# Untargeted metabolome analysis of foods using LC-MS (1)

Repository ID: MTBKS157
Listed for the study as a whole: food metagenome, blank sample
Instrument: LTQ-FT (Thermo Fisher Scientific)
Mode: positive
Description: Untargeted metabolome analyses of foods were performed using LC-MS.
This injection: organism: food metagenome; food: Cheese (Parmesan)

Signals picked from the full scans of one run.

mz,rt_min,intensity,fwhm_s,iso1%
1081.881,46.51,2.5e6,15,-
1094.029,46.51,2.4e6,15,-
1153.916,46.51,1.8e6,14,19
707.135,46.51,1.8e6,12,-
1082.023,46.51,1.7e6,15,-
1058.154,46.51,1.7e6,14,59
882.130,46.51,1.6e6,15,104
1023.979,46.54,1.7e7,14,5
1023.780,46.54,1.4e7,14,11
1024.180,46.54,1.2e7,14,-
1023.580,46.54,8.6e6,14,39
1279.476,46.54,3.9e6,12,84
1279.226,46.54,2.6e6,14,160
1058.756,46.54,2.4e6,14,-
1023.381,46.54,2.1e6,17,-
1094.172,46.54,2.0e6,15,-
1059.234,46.57,1.9e6,12,115
548.808,46.63,4.5e6,10,67
549.059,46.66,5.3e6,12,-
731.408,46.68,1.2e7,12,122
1046.598,46.79,1.6e6,13,-
960.518,46.82,1.6e6,11,88
960.769,46.85,1.9e6,11,-
1057.406,46.85,1.7e6,11,-
1153.533,46.85,1.5e6,11,-
1213.667,46.87,2.3e6,13,76
1057.323,46.87,1.8e6,11,-
1153.804,46.87,1.7e6,11,-
976.220,46.87,1.6e6,11,-
1268.689,46.87,1.6e6,10,-
1153.623,46.87,1.5e6,13,-
607.336,46.90,1.9e6,13,61
238.108,46.90,1.7e6,27,-
1153.712,46.90,1.5e6,18,-
1083.318,46.95,6.0e6,10,14
1083.819,46.95,3.9e6,11,-
943.203,46.98,1.7e6,16,-
1083.068,47.01,4.3e6,11,98
1226.063,47.01,2.2e6,17,-
1362.401,47.01,2.2e6,17,-
